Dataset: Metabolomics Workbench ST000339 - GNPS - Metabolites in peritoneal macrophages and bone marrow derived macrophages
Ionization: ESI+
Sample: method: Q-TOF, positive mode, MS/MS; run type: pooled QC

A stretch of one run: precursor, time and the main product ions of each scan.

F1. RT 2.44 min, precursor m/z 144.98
x: [42.56, 45.69, 62.93, 66.85, 71.80, 89.79, 93.90, 121.60]
intensity: [94, 91, 999, 105, 100, 129, 108, 129]

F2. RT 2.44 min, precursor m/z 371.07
x: [54.56, 55.06, 57.07, 58.08, 72.08, 76.95, 77.03, 87.02, 89.04, 98.19, 101.81, 115.66, 128.14, 148.03, 244.49, 282.27, 312.14, 331.02]
intensity: [146, 805, 999, 160, 350, 454, 140, 258, 608, 133, 134, 126, 184, 217, 124, 131, 185, 122]

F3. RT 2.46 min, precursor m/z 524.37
x: [49.01, 78.78, 86.10, 97.07, 104.11, 104.18, 125.00, 130.51, 136.27, 144.26, 148.44, 184.07, 318.13, 442.09, 447.28, 453.82, 486.71, 524.36]
intensity: [65, 66, 852, 72, 514, 66, 171, 81, 70, 80, 77, 999, 106, 144, 162, 70, 76, 93]

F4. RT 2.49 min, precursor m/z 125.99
x: [40.97, 40.98, 44.59, 61.66, 78.75, 80.08, 83.73, 84.96, 84.99, 119.72]
intensity: [999, 284, 95, 104, 97, 128, 96, 291, 126, 104]

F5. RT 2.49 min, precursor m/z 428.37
x: [44.49, 60.08, 60.11, 81.56, 85.03, 109.15, 122.03, 158.17, 181.25, 188.64, 240.24, 263.49, 267.27, 301.10, 332.03, 366.10, 410.51, 428.39]
intensity: [180, 855, 113, 120, 999, 129, 86, 94, 87, 86, 111, 90, 146, 94, 325, 102, 98, 206]

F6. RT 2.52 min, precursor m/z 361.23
x: [41.04, 45.05, 45.06, 57.07, 57.12, 57.67, 59.99, 82.06, 150.39, 174.13, 175.47, 241.57, 244.09, 249.52, 279.13, 279.19, 349.23, 361.34]
intensity: [292, 142, 69, 999, 44, 92, 54, 87, 52, 50, 93, 53, 40, 40, 86, 45, 40, 45]

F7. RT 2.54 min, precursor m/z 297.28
x: [41.04, 43.06, 45.04, 55.05, 57.07, 67.06, 69.07, 71.08, 79.06, 81.07, 83.08, 93.07, 95.08, 97.07, 97.10, 107.09, 135.11, 149.13]
intensity: [174, 369, 129, 999, 679, 485, 804, 173, 257, 250, 340, 241, 464, 223, 216, 238, 325, 151]

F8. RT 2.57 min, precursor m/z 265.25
x: [42.40, 55.05, 55.07, 60.76, 66.45, 67.06, 67.37, 84.18, 91.05, 93.51, 96.14, 97.06, 128.07, 194.89, 196.84, 216.85, 239.06, 248.82]
intensity: [78, 288, 206, 77, 79, 999, 113, 92, 205, 99, 85, 155, 92, 114, 83, 79, 92, 88]

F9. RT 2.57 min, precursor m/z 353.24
x: [40.01, 58.92, 61.08, 102.77, 131.17, 158.45, 159.98, 169.22, 173.00, 180.86, 199.63, 204.04, 293.89, 305.79, 306.97, 327.79, 338.63, 340.49]
intensity: [225, 267, 999, 226, 257, 226, 189, 210, 208, 186, 256, 186, 225, 186, 210, 246, 268, 226]

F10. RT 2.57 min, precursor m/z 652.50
x: [87.91, 90.50, 108.66, 110.36, 154.07, 178.66, 183.52, 195.15, 305.32, 309.28, 309.38, 309.89, 312.65, 365.97, 387.81, 394.98, 561.53, 635.46]
intensity: [63, 142, 74, 93, 69, 118, 75, 67, 142, 999, 120, 87, 76, 74, 136, 103, 76, 82]

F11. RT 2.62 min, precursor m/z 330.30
x: [43.05, 57.07, 67.05, 69.08, 81.07, 81.10, 85.10, 91.05, 95.09, 105.07, 107.09, 113.10, 137.13, 161.13, 169.12, 179.15, 179.18, 235.24]
intensity: [999, 276, 283, 179, 679, 142, 278, 135, 199, 190, 95, 91, 210, 180, 95, 255, 99, 107]

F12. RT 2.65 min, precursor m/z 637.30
x: [53.91, 57.07, 105.27, 183.10, 337.03, 337.27, 393.07, 480.45, 525.18, 525.27, 575.20, 581.24, 581.34, 581.43, 581.53, 582.32, 637.31, 637.43]
intensity: [36, 47, 37, 61, 33, 70, 32, 54, 737, 47, 38, 999, 138, 54, 34, 85, 313, 77]

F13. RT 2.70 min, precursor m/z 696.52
x: [65.04, 94.92, 123.09, 261.29, 267.18, 267.26, 309.20, 309.28, 353.31, 366.28, 366.34, 366.58, 394.37, 510.69, 582.69, 696.38, 696.44, 696.55]
intensity: [96, 213, 166, 121, 464, 102, 282, 999, 112, 369, 173, 95, 95, 95, 89, 262, 157, 169]

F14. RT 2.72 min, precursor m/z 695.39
x: [40.04, 44.20, 59.56, 60.64, 64.93, 85.05, 111.03, 225.59, 307.25, 309.28, 351.78, 352.30, 424.82, 449.84, 461.16, 570.81, 695.39, 695.52]
intensity: [228, 88, 106, 77, 82, 76, 81, 158, 207, 250, 76, 105, 82, 71, 107, 107, 999, 90]

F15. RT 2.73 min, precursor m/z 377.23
x: [48.44, 48.56, 57.07, 57.12, 57.20, 92.57, 107.65, 109.00, 118.77, 133.25, 139.97, 149.05, 166.52, 186.21, 191.43, 192.04, 211.24, 233.10]
intensity: [78, 77, 999, 77, 85, 77, 89, 84, 171, 79, 71, 231, 70, 81, 144, 70, 71, 82]

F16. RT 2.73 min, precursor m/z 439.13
x: [43.79, 50.17, 57.07, 59.99, 60.03, 72.98, 106.02, 116.05, 126.50, 178.69, 193.45, 193.49, 248.55, 257.06, 296.25, 328.70, 382.05, 382.13]
intensity: [133, 84, 266, 337, 91, 107, 91, 999, 140, 100, 283, 182, 110, 84, 170, 99, 193, 104]

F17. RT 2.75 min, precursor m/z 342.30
x: [43.05, 44.05, 52.01, 57.07, 62.06, 78.87, 87.04, 90.61, 96.89, 101.69, 160.07, 170.05, 218.06, 226.44, 262.84, 282.27, 298.32, 328.12]
intensity: [286, 197, 129, 320, 999, 118, 116, 164, 106, 127, 202, 114, 121, 120, 101, 228, 168, 103]

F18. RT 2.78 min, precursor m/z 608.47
x: [81.07, 83.03, 108.56, 111.90, 137.36, 169.52, 248.79, 267.16, 284.07, 309.27, 309.36, 321.03, 428.00, 430.50, 447.18, 566.31, 572.45, 605.35]
intensity: [315, 91, 92, 104, 203, 90, 98, 157, 112, 999, 202, 428, 112, 106, 113, 90, 92, 123]

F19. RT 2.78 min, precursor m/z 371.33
x: [42.62, 43.37, 44.05, 45.03, 47.83, 54.40, 59.82, 60.63, 67.61, 71.11, 109.71, 206.89, 267.98, 268.18, 282.28, 292.76, 317.75, 324.23]
intensity: [108, 75, 348, 337, 79, 72, 77, 81, 73, 82, 86, 73, 90, 73, 999, 73, 102, 99]

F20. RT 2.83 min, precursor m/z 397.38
x: [44.05, 51.73, 57.07, 63.68, 82.08, 123.08, 125.07, 125.10, 125.13, 227.64, 285.85, 309.27, 310.31, 310.43, 330.02, 361.61, 379.32, 397.38]
intensity: [284, 52, 178, 37, 202, 96, 320, 62, 65, 37, 38, 44, 999, 40, 52, 46, 65, 70]

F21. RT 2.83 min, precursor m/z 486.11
x: [111.92, 116.06, 126.66, 145.26, 173.13, 182.01, 202.08, 244.91, 247.05, 271.89, 273.14, 287.16, 319.13, 320.48, 358.99, 381.83, 394.27, 397.00]
intensity: [124, 233, 117, 205, 108, 261, 413, 123, 154, 116, 146, 181, 999, 115, 108, 116, 111, 126]

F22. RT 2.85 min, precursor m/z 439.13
x: [45.04, 47.06, 49.39, 57.07, 58.14, 66.28, 91.08, 116.05, 135.23, 140.14, 173.74, 187.39, 230.96, 238.80, 306.04, 348.64, 370.84, 413.16]
intensity: [193, 131, 131, 911, 172, 197, 126, 999, 132, 749, 161, 122, 182, 118, 141, 124, 122, 159]

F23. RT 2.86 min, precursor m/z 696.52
x: [47.69, 123.11, 177.12, 179.94, 277.09, 289.24, 308.29, 309.28, 310.29, 311.47, 333.27, 378.60, 426.55, 468.35, 556.78, 679.49, 679.57, 696.51]
intensity: [282, 262, 195, 112, 112, 211, 119, 999, 354, 176, 142, 121, 114, 122, 113, 438, 130, 164]

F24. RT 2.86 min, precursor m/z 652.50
x: [66.86, 80.47, 124.13, 133.08, 177.11, 207.21, 220.59, 309.28, 310.32, 311.16, 311.61, 353.31, 413.04, 517.95, 543.94, 561.62, 599.44, 635.49]
intensity: [63, 59, 76, 268, 211, 246, 63, 999, 81, 83, 58, 79, 62, 125, 62, 62, 53, 101]

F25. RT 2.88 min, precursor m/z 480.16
x: [41.04, 57.07, 59.99, 73.07, 88.02, 116.05, 140.14, 170.09, 172.11, 173.12, 184.96, 224.05, 234.03, 267.02, 382.17, 383.06, 439.14, 439.23]
intensity: [354, 414, 161, 56, 54, 495, 116, 88, 999, 154, 107, 75, 169, 312, 87, 75, 480, 56]

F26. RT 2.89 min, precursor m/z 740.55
x: [51.11, 61.40, 63.50, 70.58, 80.42, 89.06, 116.56, 220.39, 292.26, 309.27, 311.78, 436.06, 459.85, 529.76, 679.47, 735.90, 740.53, 740.66]
intensity: [175, 132, 104, 84, 103, 123, 77, 82, 90, 999, 78, 76, 90, 88, 106, 153, 267, 109]

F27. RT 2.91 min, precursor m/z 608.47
x: [59.05, 59.06, 88.42, 115.95, 133.09, 152.92, 160.54, 298.67, 309.27, 309.60, 365.54, 375.99, 443.20, 444.99, 445.59, 454.49, 521.75, 608.44]
intensity: [276, 136, 185, 69, 395, 74, 74, 74, 999, 153, 69, 74, 80, 92, 73, 69, 132, 325]

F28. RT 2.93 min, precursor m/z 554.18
x: [60.04, 62.30, 72.82, 83.08, 134.06, 168.37, 172.32, 223.06, 223.09, 236.56, 267.00, 291.86, 306.56, 325.56, 355.07, 355.13, 364.62, 543.77]
intensity: [133, 155, 145, 166, 496, 126, 233, 178, 190, 134, 185, 125, 374, 127, 999, 315, 137, 241]

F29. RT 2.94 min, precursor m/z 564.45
x: [55.21, 63.32, 73.93, 100.55, 102.15, 120.16, 126.83, 136.31, 174.11, 179.53, 265.01, 291.26, 308.27, 309.27, 321.56, 349.09, 564.21, 564.47]
intensity: [84, 79, 84, 84, 130, 77, 77, 79, 101, 93, 77, 346, 123, 999, 106, 84, 92, 101]

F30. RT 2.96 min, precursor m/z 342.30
x: [52.28, 62.06, 86.06, 86.12, 86.29, 97.41, 111.07, 130.12, 172.22, 172.33, 181.69, 191.43, 229.60, 248.11, 263.49, 276.30, 298.05, 300.17]
intensity: [95, 278, 999, 119, 101, 86, 83, 94, 174, 88, 101, 88, 101, 92, 92, 119, 101, 92]

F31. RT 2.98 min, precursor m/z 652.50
x: [53.86, 77.59, 99.37, 112.87, 149.45, 214.82, 291.25, 298.26, 309.28, 309.39, 310.99, 333.68, 337.94, 371.22, 450.50, 469.66, 529.71, 635.82]
intensity: [52, 42, 36, 37, 38, 42, 49, 39, 999, 44, 40, 41, 36, 47, 38, 39, 34, 114]

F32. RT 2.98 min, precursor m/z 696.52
x: [50.89, 69.07, 89.06, 89.10, 97.13, 133.08, 152.33, 196.57, 283.17, 288.61, 300.24, 308.27, 309.28, 310.69, 318.39, 441.36, 441.44, 633.18]
intensity: [61, 264, 309, 59, 54, 86, 92, 67, 73, 85, 53, 61, 999, 71, 69, 175, 57, 63]

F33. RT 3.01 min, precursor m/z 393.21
x: [41.04, 44.05, 57.07, 59.99, 60.01, 72.08, 72.10, 76.95, 88.03, 89.04, 116.05, 118.07, 119.01, 130.07, 133.21, 172.12, 172.16, 204.09]
intensity: [126, 80, 999, 128, 37, 99, 46, 71, 35, 44, 413, 60, 38, 51, 34, 167, 65, 52]

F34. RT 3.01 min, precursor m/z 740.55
x: [50.11, 66.21, 84.94, 99.04, 131.07, 133.09, 240.10, 291.30, 309.27, 313.74, 377.24, 441.66, 444.52, 503.68, 547.41, 690.52, 723.53, 740.54]
intensity: [55, 56, 76, 161, 160, 59, 59, 112, 999, 59, 52, 83, 52, 52, 88, 76, 118, 132]

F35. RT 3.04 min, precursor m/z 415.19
x: [45.05, 57.07, 57.11, 57.14, 57.24, 57.50, 59.99, 116.05, 116.16, 117.37, 172.11, 210.13, 243.07, 245.43, 274.24, 285.20, 415.15, 415.22]
intensity: [32, 999, 75, 27, 67, 25, 192, 564, 33, 27, 90, 30, 32, 25, 25, 26, 37, 78]

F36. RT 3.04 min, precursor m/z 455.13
x: [57.07, 57.09, 89.04, 116.05, 128.15, 142.94, 144.02, 172.12, 173.08, 204.08, 227.11, 267.01, 288.00, 305.27, 315.78, 382.19, 443.03, 455.33]
intensity: [879, 143, 999, 427, 187, 178, 115, 392, 435, 332, 110, 341, 100, 116, 142, 115, 106, 116]

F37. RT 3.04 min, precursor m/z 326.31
x: [41.04, 43.05, 44.05, 51.81, 57.07, 62.06, 68.98, 70.06, 71.08, 85.10, 85.21, 88.08, 88.19, 100.69, 109.10, 184.84, 204.05, 229.03]
intensity: [52, 157, 127, 36, 266, 35, 24, 135, 253, 43, 24, 999, 31, 26, 134, 22, 29, 33]

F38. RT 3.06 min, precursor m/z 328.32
x: [41.04, 43.06, 44.05, 44.08, 55.05, 57.07, 62.06, 62.13, 67.06, 67.07, 69.07, 71.09, 81.07, 83.09, 85.10, 95.08, 109.10, 310.30]
intensity: [48, 113, 307, 21, 55, 311, 999, 34, 51, 22, 30, 96, 28, 20, 75, 44, 32, 58]

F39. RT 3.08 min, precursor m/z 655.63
x: [44.05, 45.46, 48.95, 62.06, 62.11, 62.14, 105.24, 109.11, 272.72, 277.16, 310.33, 311.29, 328.32, 328.49, 329.31, 330.35, 494.62, 655.52]
intensity: [102, 15, 22, 485, 25, 15, 16, 32, 14, 18, 22, 104, 999, 34, 22, 17, 15, 23]

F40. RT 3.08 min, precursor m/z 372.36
x: [45.04, 48.22, 83.21, 89.98, 94.08, 114.82, 134.64, 135.26, 138.95, 142.82, 148.79, 153.52, 178.55, 193.38, 207.36, 207.42, 268.72, 286.25]
intensity: [999, 175, 148, 137, 140, 137, 147, 137, 137, 142, 249, 163, 132, 200, 147, 137, 169, 732]

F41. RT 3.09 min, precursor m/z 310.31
x: [40.19, 41.04, 41.99, 43.93, 44.05, 44.07, 44.08, 90.65, 90.93, 93.35, 100.50, 135.04, 170.29, 192.50, 206.23, 277.73, 283.82, 310.32]
intensity: [170, 209, 134, 133, 733, 173, 137, 144, 153, 152, 166, 310, 147, 162, 153, 155, 134, 999]

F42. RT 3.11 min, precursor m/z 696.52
x: [60.69, 81.07, 88.85, 89.06, 89.09, 95.09, 133.09, 137.09, 220.64, 221.13, 265.25, 309.28, 352.33, 353.30, 421.15, 655.18, 679.58, 696.54]
intensity: [79, 80, 71, 393, 102, 70, 91, 115, 117, 72, 142, 999, 73, 90, 106, 177, 103, 183]

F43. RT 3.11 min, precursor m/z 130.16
x: [46.52, 59.07, 85.27, 87.39, 89.57, 89.62, 98.71, 112.94, 116.10, 117.85, 118.77]
intensity: [328, 362, 363, 368, 999, 488, 422, 356, 355, 520, 328]

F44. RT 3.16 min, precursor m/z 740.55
x: [76.54, 89.06, 89.09, 117.10, 133.08, 133.13, 178.18, 197.12, 221.30, 245.99, 309.28, 315.03, 320.90, 340.57, 353.30, 573.03, 582.86, 740.55]
intensity: [93, 458, 77, 148, 160, 108, 145, 284, 73, 77, 999, 74, 137, 102, 216, 77, 137, 284]

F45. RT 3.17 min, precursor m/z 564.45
x: [47.27, 58.47, 66.68, 77.55, 89.06, 124.11, 129.13, 170.19, 219.07, 256.96, 258.19, 309.28, 377.29, 411.58, 457.08, 481.51, 496.33, 514.85]
intensity: [59, 71, 95, 64, 127, 70, 122, 60, 71, 71, 189, 999, 81, 67, 64, 75, 183, 59]

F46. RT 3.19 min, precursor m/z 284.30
x: [41.04, 41.07, 43.06, 45.06, 46.07, 46.09, 57.07, 69.07, 72.05, 87.07, 102.04, 102.09, 116.10, 130.12, 130.14, 144.14, 256.26, 284.29]
intensity: [504, 85, 955, 163, 999, 128, 408, 86, 175, 79, 81, 203, 94, 105, 90, 108, 108, 854]

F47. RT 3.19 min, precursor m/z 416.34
x: [41.04, 43.02, 43.05, 55.05, 57.03, 59.05, 61.03, 69.07, 79.05, 81.07, 81.09, 83.09, 95.09, 97.10, 107.08, 117.05, 265.25, 339.28]
intensity: [79, 376, 114, 245, 378, 97, 176, 473, 107, 482, 111, 254, 161, 80, 98, 999, 82, 137]

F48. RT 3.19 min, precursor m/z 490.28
x: [55.96, 64.41, 78.46, 83.06, 83.09, 85.42, 90.98, 100.00, 250.60, 311.10, 316.19, 340.34, 350.40, 386.66, 422.29, 422.40, 471.51, 490.48]
intensity: [101, 142, 101, 236, 97, 136, 637, 102, 288, 109, 180, 149, 180, 411, 999, 132, 110, 151]

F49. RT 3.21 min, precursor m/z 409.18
x: [41.04, 44.05, 55.06, 57.07, 57.12, 57.14, 57.23, 59.99, 72.08, 76.95, 86.10, 89.04, 116.05, 116.13, 116.15, 128.15, 172.12, 204.08]
intensity: [130, 16, 147, 999, 21, 32, 13, 273, 19, 43, 19, 44, 643, 17, 19, 48, 202, 179]

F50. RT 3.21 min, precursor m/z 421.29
x: [47.17, 60.15, 66.60, 69.08, 70.73, 71.45, 81.55, 93.55, 94.34, 99.04, 102.84, 188.83, 199.47, 254.24, 259.67, 266.38, 385.57, 421.30]
intensity: [146, 145, 145, 145, 169, 188, 169, 143, 159, 279, 143, 153, 158, 999, 143, 143, 176, 221]

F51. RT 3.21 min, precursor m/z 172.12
x: [40.74, 41.04, 57.07, 57.09, 57.14, 59.99, 60.09, 60.60, 92.89, 117.55, 131.14, 139.19, 149.04, 165.82, 169.67]
intensity: [75, 999, 414, 78, 64, 236, 66, 81, 63, 75, 135, 64, 76, 63, 64]

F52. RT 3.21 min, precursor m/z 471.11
x: [41.04, 41.06, 57.07, 58.76, 59.99, 116.06, 116.13, 119.17, 172.12, 172.18, 172.24, 173.12, 251.92, 268.02, 300.81, 314.78, 453.30, 471.10]
intensity: [300, 56, 579, 61, 177, 625, 37, 33, 999, 49, 47, 64, 39, 158, 41, 72, 44, 416]

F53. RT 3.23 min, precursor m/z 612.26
x: [41.04, 57.07, 59.99, 89.06, 89.07, 89.28, 102.45, 116.05, 116.13, 172.12, 172.34, 173.11, 173.80, 204.09, 204.15, 236.06, 236.10, 284.29]
intensity: [44, 324, 141, 42, 33, 22, 19, 659, 23, 999, 19, 73, 21, 112, 28, 234, 47, 43]

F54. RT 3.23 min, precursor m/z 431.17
x: [48.37, 53.74, 57.07, 59.99, 62.82, 116.05, 116.25, 156.03, 172.12, 197.91, 217.84, 217.96, 225.13, 265.77, 303.06, 311.29, 384.09, 427.15]
intensity: [124, 72, 999, 220, 77, 360, 73, 82, 153, 96, 308, 79, 77, 83, 73, 163, 72, 73]

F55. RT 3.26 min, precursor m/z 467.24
x: [41.04, 41.06, 55.06, 57.07, 57.09, 59.06, 116.05, 172.11, 194.93, 204.09, 204.36, 211.70, 254.61, 264.13, 272.29, 272.85, 272.87, 411.19]
intensity: [179, 170, 151, 832, 252, 999, 141, 725, 150, 116, 111, 412, 119, 127, 123, 149, 112, 188]

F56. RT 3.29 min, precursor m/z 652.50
x: [87.08, 89.06, 125.45, 133.09, 143.70, 168.39, 177.11, 177.16, 255.06, 269.61, 279.89, 300.09, 309.00, 309.28, 332.01, 454.88, 483.98, 570.43]
intensity: [31, 92, 37, 101, 41, 34, 175, 35, 33, 30, 41, 49, 34, 999, 31, 33, 33, 47]

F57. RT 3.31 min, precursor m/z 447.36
x: [46.99, 65.95, 98.98, 115.25, 115.79, 169.87, 196.49, 212.06, 232.32, 240.14, 255.39, 288.28, 340.87, 417.72, 425.51, 427.01, 447.36, 447.49]
intensity: [68, 53, 54, 120, 65, 53, 68, 73, 55, 81, 53, 168, 51, 54, 154, 65, 999, 72]

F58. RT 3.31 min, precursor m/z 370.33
x: [43.05, 44.06, 55.05, 57.07, 57.10, 59.06, 62.07, 69.17, 72.05, 85.10, 86.06, 87.05, 101.06, 148.08, 187.65, 310.30, 311.56, 352.05]
intensity: [355, 178, 283, 999, 291, 269, 222, 107, 480, 360, 421, 193, 122, 123, 123, 772, 123, 108]

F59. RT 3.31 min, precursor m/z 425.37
x: [43.06, 44.05, 44.36, 57.07, 59.57, 60.53, 62.06, 71.08, 86.09, 89.89, 95.09, 95.11, 116.14, 282.23, 282.27, 283.28, 300.29, 385.11]
intensity: [246, 295, 36, 108, 40, 63, 199, 92, 60, 47, 83, 46, 130, 70, 999, 169, 105, 62]

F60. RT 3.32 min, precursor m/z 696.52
x: [45.03, 48.40, 85.68, 89.06, 112.21, 115.38, 177.11, 179.84, 187.96, 221.15, 239.07, 263.24, 309.27, 335.29, 353.32, 625.59, 675.01, 679.48]
intensity: [231, 77, 50, 111, 86, 59, 127, 62, 54, 82, 67, 107, 999, 169, 70, 62, 70, 67]

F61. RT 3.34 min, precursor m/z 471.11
x: [57.07, 59.99, 60.02, 75.93, 116.05, 116.11, 116.15, 128.15, 145.14, 172.12, 172.16, 172.21, 202.66, 247.65, 413.26, 413.33, 443.17, 471.12]
intensity: [999, 288, 92, 91, 968, 87, 75, 205, 78, 774, 203, 103, 121, 90, 103, 68, 71, 242]

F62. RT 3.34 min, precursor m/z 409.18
x: [45.28, 46.99, 55.06, 55.95, 57.07, 57.13, 57.90, 88.02, 88.04, 89.03, 116.05, 116.11, 118.07, 171.99, 172.13, 215.05, 246.41, 276.45]
intensity: [52, 103, 544, 52, 999, 182, 122, 140, 57, 50, 897, 52, 92, 64, 92, 49, 52, 57]

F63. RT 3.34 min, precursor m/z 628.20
x: [125.13, 133.09, 167.06, 207.04, 207.08, 223.06, 267.00, 323.00, 341.02, 355.07, 371.10, 372.11, 402.59, 429.08, 445.14, 448.32, 459.86, 587.31]
intensity: [394, 255, 253, 278, 130, 357, 207, 300, 232, 999, 198, 117, 109, 185, 145, 262, 103, 136]

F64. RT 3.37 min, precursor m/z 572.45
x: [81.79, 132.69, 138.09, 155.08, 174.82, 222.43, 282.28, 282.37, 283.23, 283.29, 283.48, 300.30, 303.07, 303.12, 337.76, 477.77, 572.34, 572.67]
intensity: [56, 45, 47, 74, 85, 41, 999, 74, 44, 72, 74, 63, 153, 77, 110, 44, 93, 44]

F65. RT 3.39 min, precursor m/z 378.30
x: [51.40, 51.47, 51.49, 60.84, 109.05, 142.09, 154.31, 160.46, 188.73, 232.01, 232.98, 233.03, 233.11, 233.17, 267.17, 280.31, 344.83, 378.34]
intensity: [999, 107, 43, 46, 43, 54, 97, 43, 54, 49, 295, 65, 46, 51, 46, 46, 79, 47]

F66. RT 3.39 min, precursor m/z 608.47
x: [45.03, 95.09, 128.11, 143.28, 219.06, 234.10, 234.14, 253.12, 253.21, 259.73, 263.62, 309.29, 311.16, 318.46, 360.55, 447.28, 523.58, 608.48]
intensity: [831, 133, 116, 143, 151, 348, 176, 799, 114, 132, 255, 999, 129, 134, 109, 161, 237, 200]

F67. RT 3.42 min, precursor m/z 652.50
x: [107.23, 133.09, 157.40, 167.68, 295.77, 309.28, 309.37, 328.10, 349.00, 372.73, 404.27, 433.93, 440.82, 484.20, 510.53, 635.46, 635.56, 652.56]
intensity: [77, 297, 84, 90, 134, 999, 109, 83, 128, 122, 86, 104, 76, 83, 83, 121, 78, 104]

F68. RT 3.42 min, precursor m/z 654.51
x: [59.05, 61.60, 71.51, 82.73, 85.10, 89.06, 133.09, 177.11, 213.53, 223.79, 311.29, 311.37, 312.30, 518.57, 578.97, 649.70, 654.50, 654.55]
intensity: [96, 87, 78, 78, 211, 269, 316, 191, 94, 106, 999, 73, 107, 99, 97, 79, 217, 83]

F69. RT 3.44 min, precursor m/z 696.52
x: [45.04, 73.03, 78.56, 144.40, 167.93, 225.81, 294.42, 300.28, 309.28, 309.37, 309.88, 379.81, 564.23, 567.15, 638.81, 696.41, 696.50, 696.57]
intensity: [508, 398, 107, 102, 115, 118, 115, 180, 999, 109, 118, 108, 140, 111, 102, 186, 310, 195]

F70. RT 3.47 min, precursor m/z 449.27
x: [41.04, 44.05, 57.07, 57.09, 59.06, 71.09, 89.06, 89.08, 165.98, 177.04, 194.01, 194.09, 194.19, 211.93, 282.28, 282.43, 309.83, 373.92]
intensity: [29, 19, 77, 19, 367, 35, 44, 18, 82, 20, 999, 39, 20, 20, 861, 35, 25, 21]

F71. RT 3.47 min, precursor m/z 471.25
x: [57.07, 59.06, 59.99, 75.06, 116.05, 117.05, 171.01, 171.64, 172.12, 211.26, 247.08, 385.51, 389.42, 451.63, 463.07, 471.24, 471.34, 471.64]
intensity: [223, 171, 188, 122, 366, 260, 99, 189, 999, 121, 169, 96, 100, 94, 153, 467, 122, 176]

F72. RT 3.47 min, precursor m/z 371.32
x: [55.05, 55.07, 57.08, 57.66, 59.05, 70.66, 71.08, 71.10, 79.08, 83.05, 86.06, 101.06, 101.09, 107.09, 111.04, 250.96, 282.28, 314.05]
intensity: [148, 118, 418, 68, 84, 138, 422, 234, 60, 157, 61, 597, 83, 120, 999, 61, 61, 82]

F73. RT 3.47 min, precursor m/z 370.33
x: [44.05, 57.07, 62.06, 80.94, 83.05, 83.08, 86.06, 87.06, 95.09, 101.06, 101.10, 104.05, 111.04, 113.38, 174.12, 174.18, 312.16, 334.67]
intensity: [205, 267, 173, 83, 743, 124, 999, 415, 235, 265, 93, 107, 486, 88, 403, 87, 99, 95]

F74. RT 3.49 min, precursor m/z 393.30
x: [52.79, 81.35, 110.34, 121.03, 121.69, 149.02, 150.03, 150.08, 246.40, 255.87, 267.90, 281.17, 281.21, 329.85, 384.46, 393.30, 393.39, 393.42]
intensity: [39, 43, 53, 47, 38, 81, 390, 38, 69, 47, 39, 126, 49, 38, 38, 999, 52, 49]
